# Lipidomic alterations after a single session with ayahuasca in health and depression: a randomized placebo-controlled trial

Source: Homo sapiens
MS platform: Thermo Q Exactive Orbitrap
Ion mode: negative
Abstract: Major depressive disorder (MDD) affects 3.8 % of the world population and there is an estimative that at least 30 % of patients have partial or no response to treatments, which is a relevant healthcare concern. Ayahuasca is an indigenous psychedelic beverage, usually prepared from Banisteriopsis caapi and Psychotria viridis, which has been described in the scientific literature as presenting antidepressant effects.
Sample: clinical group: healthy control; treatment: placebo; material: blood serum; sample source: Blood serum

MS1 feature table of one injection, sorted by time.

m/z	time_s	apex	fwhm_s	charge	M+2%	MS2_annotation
209.004	115	6.4e5	5	-	-
381.009	115	6.2e5	7	-	-
345.015	115	5.0e5	4	-	-
403.000	115	4.8e5	4	-	-
336.910	116	4.9e5	8	-	-
141.021	117	7.7e5	7	-	-
146.966	118	2.4e7	268	-	-
119.947	119	1.4e6	19	-	-
374.894	121	7.3e5	92	-	-
277.217	124	7.2e5	7	1	-
227.202	130	3.0e6	7	1	-
143.108	131	1.4e6	8	-	-	C8H15O2-
127.001	139	1.3e6	4	-	-
119.947	145	1.2e6	194	-	-
253.217	146	1.5e6	7	1	-
142.020	149	2.0e6	3	-	-
127.001	149	1.3e6	16	-	-
303.233	157	1.1e6	7	1	-
142.020	159	1.9e6	60	-	-
127.001	162	1.2e6	11	-	-
127.001	168	1.2e6	14	-	-
370.869	168	9.3e5	140	1	-
279.233	176	8.8e6	7	1	2
232.925	178	6.1e6	189	-	-
292.891	178	1.8e6	161	-	-
234.921	178	5.8e5	161	-	-
292.946	179	6.0e5	142	-	-
233.924	179	9.1e5	170	-	-
310.902	181	2.0e6	161	-	-
361.187	188	3.8e6	6	1	5
301.166	188	3.8e6	6	1	6
288.909	192	9.1e5	205	-	-
209.969	192	6.1e5	207	-	-
355.978	193	5.2e5	182	-	-
167.932	198	4.0e6	208	-	-
270.926	202	6.0e5	71	-	-
217.039	205	6.9e5	53	-	-
235.953	207	1.3e6	203	-	-
238.989	207	6.7e5	20	-	-
237.992	207	6.6e5	23	1	-
201.025	207	2.7e7	28	1	14
236.992	207	4.0e6	27	-	-
374.992	207	3.1e6	33	1	2
254.949	207	2.4e6	28	-	-
283.029	207	2.3e6	28	-	-
359.015	207	2.2e6	18	1	12
187.010	207	1.0e6	27	1	14
219.007	207	8.3e5	86	-	-
216.992	207	6.0e5	55	-	-
456.995	208	8.7e5	41	-	-
218.999	208	5.2e5	56	-	-
391.908	209	1.0e6	139	-	-
217.014	209	5.1e5	61	-	-
313.931	210	2.9e6	181	-	-
208.935	213	2.1e6	356	-	-
286.912	218	2.2e6	202	-	-
210.932	220	8.1e5	356	-	-
364.889	226	6.9e5	158	-	-
361.259	228	1.1e6	7	1	-	C19H37O6-
255.233	235	2.4e7	8	1	1
351.221	235	7.9e5	7	1	-
337.236	235	7.2e5	7	1	-
281.249	262	1.4e7	7	1	2
377.236	262	5.3e5	7	1	-
169.929	279	1.4e6	208	-	-
269.249	293	9.6e5	9	1	-
375.185	311	6.4e5	7	1	17
389.291	313	5.3e6	6	1	3
695.312	313	1.4e6	6	1	10
365.246	313	4.8e5	5	1	28
112.986	325	1.3e6	40	-	-
519.279	325	1.1e6	7	-	-
380.033	326	6.3e5	7	1	-
158.975	326	6.0e5	10	-	-
389.291	327	1.4e8	6	1	3
365.246	327	1.4e7	5	1	35
441.263	327	1.0e7	7	1	39
375.275	327	2.8e6	6	1	-
124.991	327	1.6e6	9	-	-
489.248	327	1.0e6	8	1	30
353.014	327	9.8e5	6	1	41
540.321	329	5.1e5	9	1	-
578.346	337	7.1e5	10	1	-
283.264	348	2.6e7	7	1	2
379.252	348	9.3e5	7	1	-
365.267	348	9.2e5	7	1	-
146.966	353	2.1e7	163	-	-
169.929	359	1.2e6	118	-	-
391.908	378	5.6e5	119	-	-
209.969	394	4.9e5	118	-	-
554.346	424	2.4e6	11	1	7
417.322	426	3.0e6	7	1	4	C23H45O6-
167.932	434	3.8e6	118	-	-
441.263	448	7.4e6	8	1	37
540.321	448	5.5e5	8	-	-
417.322	448	8.5e7	7	1	4
393.278	448	8.8e6	6	1	33
403.306	448	2.2e6	7	1	3
112.986	448	1.2e6	29	-	-	C2F3O2-
519.279	448	9.9e5	8	-	-
